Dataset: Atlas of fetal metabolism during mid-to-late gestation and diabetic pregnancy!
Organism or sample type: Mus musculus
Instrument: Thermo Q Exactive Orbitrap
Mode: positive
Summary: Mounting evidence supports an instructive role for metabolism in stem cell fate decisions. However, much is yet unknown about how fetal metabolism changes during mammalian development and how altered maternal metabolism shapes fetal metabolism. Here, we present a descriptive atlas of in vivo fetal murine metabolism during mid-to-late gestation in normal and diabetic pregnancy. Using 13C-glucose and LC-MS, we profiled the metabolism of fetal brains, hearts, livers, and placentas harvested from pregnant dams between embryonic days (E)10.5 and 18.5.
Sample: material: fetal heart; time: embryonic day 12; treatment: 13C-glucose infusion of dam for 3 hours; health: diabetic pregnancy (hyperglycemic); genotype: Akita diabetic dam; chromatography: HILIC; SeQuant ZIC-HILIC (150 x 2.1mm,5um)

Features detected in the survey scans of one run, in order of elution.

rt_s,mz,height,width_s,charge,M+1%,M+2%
961,297.9592,1.9e4,225,-,-,-
961,120.1019,1.2e4,174,-,-,-
961,340.0281,9.6e3,311,-,-,-
961,130.0973,7.2e3,47,-,-,-
961,251.0537,5.3e3,160,-,-,-
961,187.1437,4.6e3,38,-,-,-
961,335.1567,4.2e3,75,-,-,-
961,205.1180,4.2e3,41,-,-,-
961,91.0541,4.1e3,44,-,-,-
961,110.0602,3.7e3,21,-,-,-
964,212.0596,7.2e4,54,-,-,-
964,275.0902,2.5e4,406,-,-,-
964,290.0336,2.4e4,304,-,-,-
964,221.0166,1.1e4,236,-,-,-
964,118.0724,7.0e3,280,-,-,-
964,202.1067,6.9e3,355,-,-,-
964,188.0265,5.5e3,31,-,-,-
964,325.9594,4.7e3,44,-,-,-
964,237.0003,4.5e3,81,-,-,-
964,82.0141,4.5e3,38,-,-,-
964,213.1116,4.2e3,48,-,-,-
968,141.0506,3.3e4,436,-,-,-
968,212.1111,1.4e4,133,-,-,-
968,247.9821,1.1e4,201,-,-,-
968,314.0483,6.6e3,263,-,-,-
968,100.0395,4.7e3,38,-,-,-
968,198.1486,4.2e3,20,-,-,-
971,252.0479,5.2e3,215,-,-,-
971,284.9871,4.9e3,31,-,-,-
971,536.1633,4.9e3,178,-,-,-
971,189.1227,3.9e3,27,-,-,-
974,111.0806,6.1e3,318,-,-,-
974,392.2861,5.8e3,75,-,-,-
974,376.0166,5.4e3,31,-,-,-
974,103.0868,4.7e3,37,-,-,-
974,116.1071,3.9e3,27,-,-,-
978,212.1195,1.2e4,44,-,-,-
978,181.1219,5.1e3,47,-,-,-
978,337.9391,5.0e3,85,-,-,-
981,212.0106,4.0e4,58,-,-,-
